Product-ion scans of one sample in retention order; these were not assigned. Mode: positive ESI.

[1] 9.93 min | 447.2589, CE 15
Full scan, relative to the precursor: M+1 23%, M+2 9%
peak	m/z (Th)	Abundance
1	155.0815	4
2	248.0344	4
3	269.8415	4
4	286.0281	4
5	362.1750	4
6	376.1566	8
7	393.1538	5
8	406.1700	4
9	407.1729	5
10	407.1839	5
11	408.1811	4
12	409.1803	4
13	409.1931	4
14	447.2581	100

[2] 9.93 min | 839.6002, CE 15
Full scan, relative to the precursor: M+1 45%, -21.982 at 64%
peak	m/z (Th)	Abundance
1	431.2848	100
2	432.2878	27
3	433.2939	3
4	839.6001	21

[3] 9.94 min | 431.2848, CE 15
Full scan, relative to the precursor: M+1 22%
peak	m/z (Th)	Abundance
1	315.2499	1
2	329.2026	1
3	364.0261	1
4	379.0626	1
5	391.1969	1
6	394.2138	1
7	416.6949	1
8	431.2846	100

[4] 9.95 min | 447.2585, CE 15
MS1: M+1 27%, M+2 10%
peak	m/z (Th)	Abundance
1	143.0822	6
2	189.0488	7
3	227.1777	5
4	237.1620	7
5	300.9862	6
6	317.1777	8
7	326.1269	5
8	387.4320	6
9	407.1745	9
10	408.1767	10
11	420.7290	7
12	426.3563	5
13	426.7339	6
14	447.2568	100

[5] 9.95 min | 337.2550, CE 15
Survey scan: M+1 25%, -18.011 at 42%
peak	m/z (Th)	Abundance
1	141.0636	29
2	169.0929	22
3	179.0817	30
4	183.1141	33
5	209.1227	31
6	209.1286	100
7	210.1332	36
8	223.1407	24
9	223.1465	23
10	227.1354	29
11	227.1410	54
12	275.3168	21
13	319.2453	85
14	337.2537	45

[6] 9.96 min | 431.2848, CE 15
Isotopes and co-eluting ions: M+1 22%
peak	m/z (Th)	Abundance
1	181.1185	1
2	197.0017	1
3	244.8649	1
4	246.9721	1
5	249.1584	1
6	283.9543	3
7	302.8222	1
8	317.2620	1
9	334.1568	1
10	334.3048	1
11	391.1970	1
12	393.2097	1
13	425.3715	2
14	431.2851	100

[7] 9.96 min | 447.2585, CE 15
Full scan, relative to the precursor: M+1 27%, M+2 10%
peak	m/z (Th)	Abundance
1	170.9051	30
2	241.1572	53
3	247.8684	40
4	253.9455	45
5	275.3314	38
6	277.0486	34
7	347.2179	46
8	372.1663	28
9	376.4388	39
10	392.2197	26
11	397.2347	24
12	411.2273	27
13	422.8523	48
14	447.2652	100

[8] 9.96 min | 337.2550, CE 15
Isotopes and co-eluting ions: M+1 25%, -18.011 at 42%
peak	m/z (Th)	Abundance
1	119.0780	19
2	143.0793	29
3	154.0728	22
4	155.0790	37
5	156.0869	18
6	169.0943	22
7	183.1128	31
8	194.1020	22
9	209.1269	100
10	210.1321	57
11	213.1541	30
12	223.1476	30
13	251.1765	35
14	320.2506	32

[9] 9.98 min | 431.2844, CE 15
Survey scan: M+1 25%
peak	m/z (Th)	Abundance
1	159.8645	6
2	200.8110	2
3	213.1433	3
4	218.1586	4
5	239.1112	2
6	243.1163	3
7	293.8058	3
8	299.0550	3
9	307.1208	2
10	335.0290	3
11	347.1827	3
12	398.7870	4
13	402.4447	3
14	431.2836	100

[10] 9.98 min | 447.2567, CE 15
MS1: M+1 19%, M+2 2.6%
peak	m/z (Th)	Abundance
1	131.0420	59
2	198.0002	62
3	226.0316	59
4	230.8236	58
5	272.1381	40
6	298.0406	100
7	360.1299	58
8	368.1674	77
9	388.1522	49
10	393.2185	41
11	409.1763	65
12	415.2116	56
13	435.3073	38
14	447.2572	62

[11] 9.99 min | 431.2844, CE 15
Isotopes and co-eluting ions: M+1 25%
peak	m/z (Th)	Abundance
1	90.9588	4
2	154.0729	6
3	265.0569	5
4	266.1214	9
5	270.1193	7
6	272.0812	5
7	353.1049	7
8	359.9330	5
9	365.3444	15
10	388.8963	4
11	393.1620	6
12	408.8894	12
13	415.1526	5
14	431.2842	100

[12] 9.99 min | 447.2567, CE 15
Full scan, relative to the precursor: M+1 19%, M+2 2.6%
peak	m/z (Th)	Abundance
1	148.0509	100
2	184.8858	41
3	205.0994	44
4	218.9808	44
5	257.0584	41
6	265.2462	61
7	282.1541	46
8	286.7731	57
9	299.8156	39
10	303.0374	50
11	341.1531	40
12	363.0789	56
13	372.1245	77
14	447.2585	53

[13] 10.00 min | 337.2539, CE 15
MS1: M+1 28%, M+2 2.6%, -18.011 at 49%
peak	m/z (Th)	Abundance
1	131.0754	49
2	143.0822	63
3	155.0833	50
4	164.8659	38
5	179.0775	100
6	194.1055	61
7	210.1320	38
8	211.1440	39
9	233.0276	39
10	263.0639	40
11	279.0919	38
12	319.2433	80
13	320.2563	57
14	337.2516	71

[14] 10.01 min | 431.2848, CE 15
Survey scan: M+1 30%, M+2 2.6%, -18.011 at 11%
peak	m/z (Th)	Abundance
1	96.9559	5
2	178.9594	2
3	243.9808	2
4	244.2871	2
5	295.8235	6
6	327.0568	3
7	345.1820	5
8	348.1578	3
9	352.9262	2
10	355.1306	2
11	357.8150	4
12	394.0199	2
13	418.0936	4
14	431.2827	100

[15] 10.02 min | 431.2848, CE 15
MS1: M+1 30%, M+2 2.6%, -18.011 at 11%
peak	m/z (Th)	Abundance
1	222.7434	31
2	226.7991	11
3	251.8184	10
4	253.0924	14
5	260.8220	10
6	271.1164	15
7	306.2210	15
8	327.8091	10
9	359.1592	14
10	372.1963	15
11	389.1127	14
12	418.3473	11
13	431.2791	64
14	431.2890	100

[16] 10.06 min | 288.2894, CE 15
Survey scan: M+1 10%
peak	m/z (Th)	Abundance
1	107.0829	19
2	118.9883	10
3	121.0957	12
4	122.0247	11
5	156.0844	14
6	167.0825	14
7	169.0950	10
8	172.1120	14
9	197.0968	9
10	202.9970	8
11	232.0805	8
12	270.2797	9
13	271.2851	13
14	288.2894	100

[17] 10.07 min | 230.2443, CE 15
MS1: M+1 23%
peak	m/z (Th)	Abundance
1	108.0646	51
2	115.0470	62
3	118.0677	83
4	120.0383	47
5	130.9023	100
6	133.0914	79
7	158.0349	64
8	171.1080	60
9	174.9251	40
10	176.1389	43
11	189.0280	62
12	198.0388	36
13	203.1738	32
14	230.2442	96

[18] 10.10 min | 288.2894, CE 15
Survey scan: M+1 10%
peak	m/z (Th)	Abundance
1	88.0667	45
2	95.0403	31
3	133.1172	26
4	135.0742	50
5	144.0800	29
6	149.0918	100
7	165.8705	74
8	175.8610	53
9	188.9017	91
10	202.0867	33
11	213.1208	40
12	233.0237	64
13	245.1938	69
14	264.1580	26

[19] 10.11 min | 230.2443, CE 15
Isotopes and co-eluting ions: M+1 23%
peak	m/z (Th)	Abundance
1	91.0475	100
2	111.0568	63
3	116.0550	100
4	132.8974	49
5	142.0701	86
6	149.0765	57
7	173.1256	100
8	201.0410	86

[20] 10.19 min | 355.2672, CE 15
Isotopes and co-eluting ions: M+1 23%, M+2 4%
peak	m/z (Th)	Abundance
1	105.0615	18
2	117.0612	13
3	131.0802	29
4	143.0797	14
5	145.0946	22
6	157.0945	30
7	159.1100	28
8	185.1292	15
9	199.1429	13
10	209.1261	13
11	213.1602	19
12	239.1775	30
13	254.2000	13
14	355.2660	100

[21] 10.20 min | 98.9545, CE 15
peak	m/z (Th)	Abundance
1	96.0180	100

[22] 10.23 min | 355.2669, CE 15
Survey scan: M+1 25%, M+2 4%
peak	m/z (Th)	Abundance
1	117.0633	7
2	119.0787	10
3	133.0962	12
4	143.0816	10
5	145.0940	15
6	157.0982	7
7	159.1117	9
8	169.0992	8
9	182.9024	8
10	185.1298	15
11	199.1435	8
12	211.1444	7
13	239.1777	22
14	355.2672	100

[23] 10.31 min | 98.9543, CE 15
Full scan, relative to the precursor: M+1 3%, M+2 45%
peak	m/z (Th)	Abundance
1	98.0534	100

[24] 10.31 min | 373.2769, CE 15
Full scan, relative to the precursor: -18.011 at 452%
peak	m/z (Th)	Abundance
1	107.0762	10
2	149.0182	9
3	154.9949	10
4	160.1175	10
5	171.1155	12
6	184.1168	10
7	187.0968	12
8	195.0218	10
9	200.8313	10
10	237.1577	9
11	239.1817	22
12	300.1998	13
13	343.1259	20
14	355.2674	100

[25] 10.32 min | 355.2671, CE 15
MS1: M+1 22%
peak	m/z (Th)	Abundance
1	79.0472	24
2	105.0662	35
3	145.0970	27
4	157.0983	25
5	159.1108	26
6	162.1302	36
7	164.8661	30
8	173.1266	25
9	185.1276	47
10	187.1441	25
11	227.1779	25
12	239.1788	38
13	247.1649	45
14	355.2682	100

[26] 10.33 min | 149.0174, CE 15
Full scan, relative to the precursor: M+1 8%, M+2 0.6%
peak	m/z (Th)	Abundance
1	65.0321	12
2	93.0276	22
3	94.0309	14
4	121.0221	17
5	121.9055	10
6	135.0224	10
7	149.0165	100

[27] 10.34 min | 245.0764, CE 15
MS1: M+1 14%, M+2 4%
peak	m/z (Th)	Abundance
1	126.8927	48
2	131.0534	26
3	141.0029	51
4	141.8664	54
5	142.8146	25
6	144.8589	30
7	174.0470	25
8	174.9320	44
9	184.0931	64
10	185.1265	49
11	204.9530	36
12	215.1134	100
13	219.0745	38
14	228.0787	64

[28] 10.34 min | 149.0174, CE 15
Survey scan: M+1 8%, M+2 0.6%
peak	m/z (Th)	Abundance
1	107.0783	58
2	108.0621	79
3	121.0208	61
4	127.0479	100

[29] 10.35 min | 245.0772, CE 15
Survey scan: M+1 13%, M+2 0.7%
peak	m/z (Th)	Abundance
1	119.0770	22
2	135.0988	66
3	138.0080	97
4	145.0675	27
5	163.0509	21
6	176.0787	100
7	185.1329	60
8	194.9546	47
9	204.0901	21
10	218.0775	41
11	228.1241	67

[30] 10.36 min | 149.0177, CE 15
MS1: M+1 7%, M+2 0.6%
peak	m/z (Th)	Abundance
1	107.0420	68
2	121.0205	100
3	149.0147	86

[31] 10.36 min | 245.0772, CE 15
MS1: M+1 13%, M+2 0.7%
peak	m/z (Th)	Abundance
1	115.0492	28
2	128.0546	28
3	128.0598	34
4	133.9161	47
5	154.0742	35
6	164.9814	31
7	176.1382	45
8	187.1424	99
9	197.0834	41
10	212.0532	41
11	228.1010	39
12	232.0544	43
13	232.0829	32
14	233.1293	100

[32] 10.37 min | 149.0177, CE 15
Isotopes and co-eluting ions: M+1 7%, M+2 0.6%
peak	m/z (Th)	Abundance
1	67.2821	85
2	149.0155	100

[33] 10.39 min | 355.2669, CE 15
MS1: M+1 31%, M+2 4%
peak	m/z (Th)	Abundance
1	81.0620	19
2	105.0635	33
3	107.0788	20
4	108.8566	20
5	145.0966	38
6	157.0947	34
7	171.1119	23
8	183.1152	21
9	199.1423	29
10	215.1697	24
11	219.1711	27
12	239.1785	27
13	243.1707	20
14	355.2677	100

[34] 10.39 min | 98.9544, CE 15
peak	m/z (Th)	Abundance
1	80.9652	93
2	82.7779	100

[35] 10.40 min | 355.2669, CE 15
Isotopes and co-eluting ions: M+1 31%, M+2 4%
peak	m/z (Th)	Abundance
1	91.0476	19
2	145.0959	23
3	159.1080	18
4	169.0915	31
5	181.0924	24
6	183.1111	18
7	210.8730	19
8	213.1602	35
9	239.1765	67
10	268.1779	19
11	272.2821	19
12	277.1957	19
13	349.9020	21
14	355.2636	100

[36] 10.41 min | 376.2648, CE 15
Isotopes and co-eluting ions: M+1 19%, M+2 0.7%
peak	m/z (Th)	Abundance
1	125.0640	9
2	139.8583	3
3	174.8938	4
4	182.9925	3
5	209.1225	5
6	222.0109	3
7	237.0741	3
8	258.8380	4
9	292.2015	20
10	293.1887	16
11	295.0911	3
12	302.1865	19
13	366.8477	4
14	376.2652	100

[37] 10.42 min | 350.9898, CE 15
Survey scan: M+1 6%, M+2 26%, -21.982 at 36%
peak	m/z (Th)	Abundance
1	87.0579	30
2	109.0926	43
3	115.0512	100
4	115.0856	43
5	119.0789	25
6	129.0639	26
7	153.0655	43
8	171.1147	53
9	175.1446	25
10	227.1695	27
11	239.1759	22
12	255.1729	22
13	270.1140	27
14	321.1534	24

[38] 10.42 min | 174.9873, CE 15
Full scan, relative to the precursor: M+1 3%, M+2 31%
peak	m/z (Th)	Abundance
1	93.9684	67
2	107.0548	23
3	118.9123	29
4	136.0170	27
5	136.9253	24
6	137.0357	68
7	150.0141	44
8	150.0212	65
9	151.0499	77
10	152.0569	39
11	157.0400	100

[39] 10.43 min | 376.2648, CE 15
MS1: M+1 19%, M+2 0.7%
peak	m/z (Th)	Abundance
1	126.0508	7
2	140.0426	4
3	191.1161	5
4	201.0549	4
5	209.1254	10
6	209.1478	8
7	236.1432	4
8	258.1564	4
9	275.1740	7
10	289.0836	5
11	292.1971	4
12	302.1849	14
13	317.8846	4
14	376.2642	100

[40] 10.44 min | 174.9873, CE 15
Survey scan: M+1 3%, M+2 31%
peak	m/z (Th)	Abundance
1	66.7955	79
2	93.9666	100
3	99.6839	57
4	122.0533	68
5	137.0423	57

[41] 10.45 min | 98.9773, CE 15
peak	m/z (Th)	Abundance
1	98.9753	100

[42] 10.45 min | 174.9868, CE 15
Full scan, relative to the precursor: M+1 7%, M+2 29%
peak	m/z (Th)	Abundance
1	91.0487	22
2	93.0103	31
3	118.9906	42
4	122.0781	17
5	137.0347	100

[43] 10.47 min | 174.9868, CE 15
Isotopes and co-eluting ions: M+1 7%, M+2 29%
peak	m/z (Th)	Abundance
1	90.9668	25
2	117.0624	22
3	121.0980	100
4	129.0638	85
5	144.0767	39
6	145.0613	54

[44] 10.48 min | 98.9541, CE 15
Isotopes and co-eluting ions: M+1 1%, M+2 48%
peak	m/z (Th)	Abundance
1	70.4792	54
2	79.9428	100

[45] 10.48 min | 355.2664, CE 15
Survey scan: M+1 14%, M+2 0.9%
peak	m/z (Th)	Abundance
1	51.9584	25
2	79.0475	14
3	91.9380	18
4	105.0632	35
5	119.0784	41
6	157.0947	35
7	171.1115	29
8	181.0953	15
9	211.1443	14
10	239.1761	15
11	256.1433	15
12	337.2495	18
13	338.2275	27
14	355.2654	100

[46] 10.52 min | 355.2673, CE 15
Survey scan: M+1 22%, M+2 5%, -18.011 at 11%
peak	m/z (Th)	Abundance
1	83.0434	21
2	105.0622	38
3	106.0649	23
4	147.1092	60
5	164.8647	32
6	180.0967	22
7	185.1245	24
8	185.1283	49
9	216.1804	25
10	239.1817	51
11	245.1515	25
12	254.2014	35
13	333.1160	24
14	355.2685	100

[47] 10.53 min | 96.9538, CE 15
peak	m/z (Th)	Abundance
1	94.7117	100

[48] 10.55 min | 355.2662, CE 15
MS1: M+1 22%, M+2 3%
peak	m/z (Th)	Abundance
1	157.0963	65
2	169.0972	50
3	185.0923	90
4	187.1110	93
5	194.9570	63
6	199.1442	78
7	210.8739	57
8	213.1626	67
9	239.1754	50
10	273.1891	63
11	290.1047	58
12	309.2671	50
13	325.9549	50
14	355.2657	100

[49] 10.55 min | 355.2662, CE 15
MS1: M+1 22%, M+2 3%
peak	m/z (Th)	Abundance
1	105.0635	50
2	107.0818	35
3	117.0628	35
4	145.0946	33
5	199.1459	73
6	200.0691	26
7	210.8767	29
8	220.2115	31
9	238.0113	27
10	239.1750	56
11	240.1822	33
12	273.0208	28
13	287.1139	31
14	355.2634	100

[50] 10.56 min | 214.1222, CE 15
peak	m/z (Th)	Abundance
1	79.9058	100
2	85.1097	62
3	91.1225	48
4	101.9945	77
5	101.9988	51
6	108.0757	66
7	125.8853	60
8	142.8364	63
9	151.1473	63
10	161.0578	56
11	168.8003	49
12	174.0876	44
13	184.0118	51
14	201.1774	56

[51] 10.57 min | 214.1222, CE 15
peak	m/z (Th)	Abundance
1	79.0467	62
2	91.9591	22
3	101.9936	100
4	103.9887	56
5	113.9057	69
6	119.0753	51
7	130.9572	29
8	144.0872	37
9	157.0203	28
10	163.0862	54
11	164.9807	24
12	165.0659	28
13	186.0963	25
14	189.1195	24

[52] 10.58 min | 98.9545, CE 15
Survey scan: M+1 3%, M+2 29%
peak	m/z (Th)	Abundance
1	50.9147	100
2	63.0025	48
3	73.9413	39
4	83.1092	50
5	85.9571	48
6	88.9056	48
7	92.9674	45

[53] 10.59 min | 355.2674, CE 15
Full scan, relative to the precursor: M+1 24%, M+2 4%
peak	m/z (Th)	Abundance
1	129.0668	23
2	136.0755	30
3	143.0801	36
4	145.0960	56
5	158.0994	33
6	210.8680	24
7	225.1612	26
8	227.1762	26
9	239.1805	59
10	245.1510	29
11	253.1499	24
12	255.1717	25
13	337.2528	25
14	355.2660	100

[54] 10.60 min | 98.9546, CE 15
peak	m/z (Th)	Abundance
1	90.7827	100

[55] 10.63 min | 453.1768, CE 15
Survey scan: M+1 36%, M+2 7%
peak	m/z (Th)	Abundance
1	103.9026	8
2	146.0992	11
3	160.0828	9
4	291.7809	10
5	324.1432	13
6	348.8403	20
7	371.1635	11
8	379.7361	9
9	411.2735	8
10	433.0392	11
11	434.9276	12
12	436.3384	9
13	437.1873	8
14	453.1786	100

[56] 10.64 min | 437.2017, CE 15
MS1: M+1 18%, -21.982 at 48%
peak	m/z (Th)	Abundance
1	104.0526	3
2	111.0753	1
3	147.0730	1
4	147.0997	1
5	155.0128	1
6	166.0918	2
7	180.9576	3
8	278.1389	2
9	341.9911	3
10	373.9918	1
11	375.9243	2
12	392.1127	2
13	396.1890	1
14	437.2012	100

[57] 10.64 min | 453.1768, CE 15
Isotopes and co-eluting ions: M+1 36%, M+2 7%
peak	m/z (Th)	Abundance
1	55.9503	7
2	133.0950	10
3	149.0162	8
4	223.1379	6
5	260.9821	12
6	261.1253	6
7	301.0433	10
8	304.1534	4
9	313.2315	8
10	355.1052	5
11	361.9209	11
12	397.1986	6
13	415.1880	6
14	453.1752	100

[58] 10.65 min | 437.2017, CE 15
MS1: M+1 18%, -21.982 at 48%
peak	m/z (Th)	Abundance
1	89.0505	1
2	107.1198	1
3	121.0458	1
4	130.9747	1
5	156.8853	2
6	208.1975	1
7	255.7822	1
8	272.7856	1
9	291.2599	1
10	382.3206	1
11	401.6882	3
12	427.8016	1
13	434.8013	1
14	437.2020	100

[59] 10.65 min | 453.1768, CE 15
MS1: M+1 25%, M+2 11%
peak	m/z (Th)	Abundance
1	64.0665	6
2	198.2122	5
3	202.7677	4
4	235.9851	4
5	246.8483	5
6	312.2049	4
7	323.9989	5
8	353.1230	5
9	379.4206	5
10	404.4281	4
11	432.9491	4
12	433.2667	4
13	433.4757	5
14	453.1777	100

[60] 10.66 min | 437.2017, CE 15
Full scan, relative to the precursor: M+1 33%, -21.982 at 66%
peak	m/z (Th)	Abundance
1	107.0287	3
2	210.1827	2
3	213.0656	3
4	218.9594	1
5	225.8256	2
6	227.1991	1
7	235.0191	1
8	248.9063	2
9	335.2521	2
10	339.9480	3
11	398.3452	1
12	401.3214	3
13	426.0845	1
14	437.2012	100

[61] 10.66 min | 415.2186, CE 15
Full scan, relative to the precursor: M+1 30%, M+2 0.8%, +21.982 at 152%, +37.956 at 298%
peak	m/z (Th)	Abundance
1	79.0467	2
2	91.0477	15
3	97.0940	3
4	103.0468	3
5	117.0649	4
6	118.1178	2
7	119.0790	100
8	120.0846	8
9	224.1158	4
10	256.0955	3

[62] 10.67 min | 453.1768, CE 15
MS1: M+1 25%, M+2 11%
peak	m/z (Th)	Abundance
1	136.9128	1
2	185.0562	2
3	225.0364	1
4	238.9659	1
5	267.0678	2
6	274.9818	3
7	275.9510	1
8	283.1200	3
9	297.1009	2
10	333.7652	1
11	336.7063	2
12	375.2003	2
13	414.2845	3
14	453.1786	100

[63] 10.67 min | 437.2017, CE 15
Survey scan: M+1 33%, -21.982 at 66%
peak	m/z (Th)	Abundance
1	120.0803	2
2	256.3230	1
3	280.0611	2
4	303.0725	1
5	303.1210	1
6	311.1737	2
7	325.2628	2
8	335.1705	1
9	335.8489	4
10	363.2351	2
11	367.2096	1
12	369.1782	1
13	372.7779	1
14	437.2014	100

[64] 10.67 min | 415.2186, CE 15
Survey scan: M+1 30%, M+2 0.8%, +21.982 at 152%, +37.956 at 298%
peak	m/z (Th)	Abundance
1	69.0258	5
2	79.0463	3
3	91.0473	10
4	103.0471	7
5	117.0625	7
6	119.0780	100
7	120.0843	24
8	133.0578	12
9	177.1090	5
10	198.8695	5
11	240.8720	6
12	327.2010	3
13	356.2318	3
14	397.3118	7

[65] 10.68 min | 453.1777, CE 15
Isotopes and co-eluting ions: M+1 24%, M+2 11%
peak	m/z (Th)	Abundance
1	87.8863	9
2	179.7784	10
3	200.9805	6
4	287.9868	9
5	313.1072	7
6	314.7997	16
7	330.2675	6
8	369.9785	7
9	379.8161	7
10	382.8487	8
11	401.3678	6
12	413.2693	11
13	418.2110	10
14	453.1769	100

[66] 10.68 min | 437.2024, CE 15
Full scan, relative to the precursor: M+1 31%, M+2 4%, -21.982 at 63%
peak	m/z (Th)	Abundance
1	78.9793	3
2	147.0758	5
3	155.0012	3
4	156.9745	3
5	179.0686	3
6	184.8353	3
7	193.0064	4
8	193.0588	6
9	230.9458	3
10	333.8427	3
11	335.7650	3
12	353.7544	4
13	359.2967	3
14	437.2017	100

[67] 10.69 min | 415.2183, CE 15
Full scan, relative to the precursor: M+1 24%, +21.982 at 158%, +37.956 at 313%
peak	m/z (Th)	Abundance
1	91.0462	13
2	119.0771	80
3	119.0808	100
4	179.0295	9
5	183.1669	7
6	193.0307	19
7	224.7654	7
8	224.8382	7
9	256.7851	10
10	267.0919	10
11	329.9984	7
12	355.8317	7
13	379.8564	16
14	385.7488	14

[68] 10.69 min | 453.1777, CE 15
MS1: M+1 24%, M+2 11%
peak	m/z (Th)	Abundance
1	145.0930	6
2	222.1630	11
3	277.1084	5
4	294.9758	21
5	305.1226	8
6	307.2104	13
7	312.8096	6
8	328.0743	7
9	358.4189	15
10	370.9942	6
11	397.3956	8
12	453.1746	100

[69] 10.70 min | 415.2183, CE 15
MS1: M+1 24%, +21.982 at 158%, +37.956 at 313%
peak	m/z (Th)	Abundance
1	109.0269	12
2	117.0672	10
3	119.0783	100
4	120.0826	11
5	121.0860	6
6	145.0945	7
7	230.8362	5
8	232.8158	8
9	268.8425	9
10	300.7601	10
11	326.1899	12
12	343.0896	10
13	391.2965	14
14	397.2408	7

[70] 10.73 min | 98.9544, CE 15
peak	m/z (Th)	Abundance
1	61.7206	100
2	83.7149	60

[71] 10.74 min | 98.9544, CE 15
peak	m/z (Th)	Abundance
1	54.8252	100
2	86.8965	44

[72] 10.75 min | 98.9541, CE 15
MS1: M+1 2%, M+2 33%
peak	m/z (Th)	Abundance
1	52.6114	71
2	58.2401	77
3	86.9666	61
4	87.8209	100
5	90.4248	52
6	94.3279	99

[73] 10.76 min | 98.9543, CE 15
peak	m/z (Th)	Abundance
1	66.8786	100
2	88.1233	39

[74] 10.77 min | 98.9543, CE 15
peak	m/z (Th)	Abundance
1	73.6097	100

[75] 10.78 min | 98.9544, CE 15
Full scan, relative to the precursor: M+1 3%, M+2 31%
peak	m/z (Th)	Abundance
1	64.2654	69
2	81.3925	66
3	86.8540	100

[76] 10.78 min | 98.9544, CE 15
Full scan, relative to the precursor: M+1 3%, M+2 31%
peak	m/z (Th)	Abundance
1	66.9928	71
2	67.1012	100

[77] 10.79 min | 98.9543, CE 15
peak	m/z (Th)	Abundance
1	52.0146	58
2	57.0275	100
3	59.0396	38
4	72.0057	31
5	73.0297	98
6	77.9298	29
7	78.0821	46
8	79.9184	56

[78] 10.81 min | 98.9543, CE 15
peak	m/z (Th)	Abundance
1	52.2956	100
2	66.2499	50
3	71.4320	90

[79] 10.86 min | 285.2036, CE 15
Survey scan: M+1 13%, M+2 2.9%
peak	m/z (Th)	Abundance
1	58.9383	14
2	117.8997	13
3	133.1142	14
4	135.1652	16
5	140.0172	15
6	156.9374	13
7	172.0660	18
8	176.8535	15
9	188.1148	13
10	191.8330	20
11	215.1045	14
12	215.8882	13
13	255.2008	18
14	285.2036	100

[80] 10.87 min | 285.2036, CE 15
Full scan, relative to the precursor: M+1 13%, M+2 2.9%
peak	m/z (Th)	Abundance
1	84.9396	11
2	117.0506	10
3	128.9543	16
4	151.0196	11
5	160.0495	10
6	166.0710	10
7	184.0235	12
8	203.8547	13
9	212.1395	13
10	232.9633	19
11	241.0585	11
12	254.1003	14
13	267.1104	13
14	285.2027	100

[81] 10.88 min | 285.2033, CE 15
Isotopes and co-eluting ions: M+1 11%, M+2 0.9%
peak	m/z (Th)	Abundance
1	96.0697	14
2	131.0798	11
3	142.9583	14
4	151.0210	12
5	189.0975	15
6	190.2404	13
7	194.0707	21
8	222.2162	13
9	232.7805	15
10	239.1818	27
11	241.0672	16
12	257.1212	15
13	258.0634	17
14	285.2021	100

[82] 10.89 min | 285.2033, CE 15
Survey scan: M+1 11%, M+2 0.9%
peak	m/z (Th)	Abundance
1	55.9108	14
2	131.8697	12
3	142.8626	12
4	157.0813	14
5	165.0626	18
6	200.8395	12
7	211.0639	32
8	213.0374	18
9	215.8862	15
10	226.2161	16
11	232.1674	12
12	241.0653	19
13	244.2617	18
14	285.2020	100

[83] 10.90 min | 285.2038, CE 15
peak	m/z (Th)	Abundance
1	106.0782	36
2	118.9930	32
3	147.0387	45
4	174.8554	37
5	211.0493	41
6	213.0324	64
7	213.0373	57
8	227.0637	43
9	227.1949	50
10	241.0630	48
11	242.0694	42
12	255.0487	100
13	257.1891	32
14	285.2031	76

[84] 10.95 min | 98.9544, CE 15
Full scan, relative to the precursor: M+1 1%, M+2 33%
peak	m/z (Th)	Abundance
1	52.3409	100
2	95.2525	70

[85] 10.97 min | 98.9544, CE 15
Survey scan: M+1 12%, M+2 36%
peak	m/z (Th)	Abundance
1	50.7229	86
2	72.8410	100

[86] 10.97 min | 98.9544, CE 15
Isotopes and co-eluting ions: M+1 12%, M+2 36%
peak	m/z (Th)	Abundance
1	57.4457	100

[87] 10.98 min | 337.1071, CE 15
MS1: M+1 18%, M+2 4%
peak	m/z (Th)	Abundance
1	123.8665	18
2	129.0661	21
3	137.1269	23
4	194.1053	21
5	202.8781	25
6	236.1026	17
7	255.0679	20
8	289.1449	19
9	295.0750	18
10	295.2236	17
11	296.1152	17
12	307.8503	18
13	319.2681	20
14	337.1060	100

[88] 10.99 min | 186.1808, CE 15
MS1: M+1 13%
peak	m/z (Th)	Abundance
1	104.9449	60
2	106.9653	98
3	116.0997	73
4	131.0541	40
5	131.0778	100
6	140.0551	49
7	167.0665	38
8	186.1809	96

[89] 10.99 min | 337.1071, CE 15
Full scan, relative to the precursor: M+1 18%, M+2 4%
peak	m/z (Th)	Abundance
1	93.0627	3
2	113.9570	5
3	145.0823	3
4	149.1288	3
5	153.0626	2
6	187.0235	3
7	195.1164	3
8	209.1289	6
9	241.1061	4
10	263.9160	3
11	267.1214	4
12	319.2447	3
13	322.2621	3
14	337.1066	100

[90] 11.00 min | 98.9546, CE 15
peak	m/z (Th)	Abundance
1	58.0390	100

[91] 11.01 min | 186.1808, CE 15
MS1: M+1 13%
peak	m/z (Th)	Abundance
1	116.1020	87
2	117.0649	69
3	129.0648	100
4	186.1819	88

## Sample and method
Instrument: Waters SYNAPT G2-S
